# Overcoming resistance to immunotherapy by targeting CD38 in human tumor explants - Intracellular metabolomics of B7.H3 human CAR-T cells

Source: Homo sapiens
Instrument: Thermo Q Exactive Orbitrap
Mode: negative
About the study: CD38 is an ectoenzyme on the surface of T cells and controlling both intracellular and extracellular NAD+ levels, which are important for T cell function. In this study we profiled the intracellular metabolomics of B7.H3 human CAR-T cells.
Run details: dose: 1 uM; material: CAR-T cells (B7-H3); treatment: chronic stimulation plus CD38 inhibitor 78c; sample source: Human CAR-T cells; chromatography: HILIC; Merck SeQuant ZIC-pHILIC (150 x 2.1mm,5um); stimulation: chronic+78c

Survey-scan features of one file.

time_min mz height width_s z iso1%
2.21 505.120 2.0e5 5 - -
2.21 79.957 1.7e5 12 - -
2.23 339.083 4.1e5 28 - -
2.27 391.081 1.4e6 12 1 17
2.27 207.012 1.4e6 15 1 11
2.27 135.061 7.6e5 23 - -
2.27 229.023 5.0e5 25 - -
2.29 135.045 8.8e5 10 - -
2.29 182.045 5.9e5 17 1 14
2.29 319.057 2.0e5 27 - -
2.31 492.108 3.8e5 22 - -
2.31 336.976 3.1e5 22 - -
2.33 199.024 5.4e5 16 - -
2.33 106.017 2.0e5 24 - -
2.33 99.009 1.9e5 25 - -
2.35 135.050 7.0e5 12 - -
2.37 112.985 1.4e6 6 - -
2.37 497.092 3.6e5 21 1 33
2.37 347.018 3.4e5 27 - -
2.39 507.100 5.5e5 21 1 24
2.39 129.055 4.6e5 27 - -
2.39 152.035 4.5e5 19 - -
2.39 183.041 2.6e5 23 - -
2.39 275.067 2.2e5 34 - -
2.39 117.046 1.9e5 27 - -
2.39 313.056 1.7e5 12 - -
2.41 137.035 1.1e6 28 - -
2.41 259.033 9.9e5 24 1 13
2.41 167.046 9.3e5 28 1 17
2.41 145.014 5.8e5 13 - -
2.41 115.003 3.7e5 22 - -
2.41 122.024 2.7e5 29 - -
2.43 213.963 1.2e6 10 1 8
2.43 134.048 1.9e5 22 - -
2.45 411.016 2.1e5 31 - -
2.45 135.066 1.7e5 22 - -
2.46 91.022 1.1e6 5 - -
2.46 136.053 6.4e5 12 - -
2.46 135.060 5.9e5 27 - -
2.46 419.002 3.2e5 24 - -
2.46 108.045 2.0e5 24 - -
2.48 476.113 7.8e5 23 - -
2.48 172.991 2.9e5 8 - -
2.48 167.082 1.8e5 15 - -
2.50 149.001 1.4e6 10 - -
2.50 112.040 2.8e5 36 - -
2.50 137.024 2.3e5 21 - -
2.50 179.011 1.6e5 10 - -
2.52 160.897 6.6e5 10 - -
2.52 162.894 6.6e5 10 - -
2.52 120.901 5.5e5 12 - -
2.52 136.053 5.2e5 8 - -
2.52 143.035 2.9e5 10 - -
2.52 164.891 2.4e5 10 - -
2.54 113.024 3.1e5 14 - -
2.54 143.071 2.0e5 87 - -
2.56 293.077 2.8e5 56 - -
2.58 232.924 1.2e6 5 - -
2.58 121.052 5.4e5 5 - -
2.58 292.891 3.5e5 9 - -
2.60 92.021 3.9e5 10 - -
2.62 74.991 3.7e5 12 - -
2.62 180.033 3.6e5 14 - -
2.62 93.019 2.6e5 13 - -
2.62 93.001 2.3e5 12 - -
2.62 173.007 2.0e5 13 - -
2.64 169.014 2.6e5 13 - -
2.66 225.040 3.2e5 15 - -
2.66 197.009 2.7e5 16 - -
2.68 239.019 6.5e5 13 - -
2.70 189.078 1.4e6 6 - -
2.70 162.067 1.4e6 5 - -
2.70 150.067 1.4e6 5 - -
2.70 186.078 1.4e6 5 - -
2.70 177.078 1.3e6 5 - -
2.70 202.073 1.3e6 5 - -
2.70 179.046 1.3e6 59 - -
2.70 198.078 1.1e6 5 - -
2.70 161.047 1.1e6 5 - -
2.70 124.051 1.1e6 5 - -
2.70 125.035 1.1e6 5 - -
2.70 216.089 1.1e6 6 - -
2.70 108.020 1.0e6 5 - -
2.70 119.025 1.0e6 5 - -
2.70 149.047 1.0e6 6 - -
2.70 187.062 1.0e6 5 - -
2.70 172.063 9.6e5 5 - -
2.70 173.083 9.4e5 5 - -
2.70 200.094 9.2e5 6 - -
2.70 160.051 9.1e5 5 - -
2.70 179.057 8.4e5 5 - -
2.70 166.062 8.4e5 5 - -
2.70 82.041 8.3e5 5 - -
2.70 201.078 8.3e5 5 - -
2.70 210.078 8.3e5 5 - -
2.70 173.047 8.2e5 5 - -
2.70 225.089 8.2e5 6 - -
2.70 214.073 7.9e5 5 - -
2.70 146.072 7.7e5 7 - -
2.70 164.046 7.6e5 5 - -
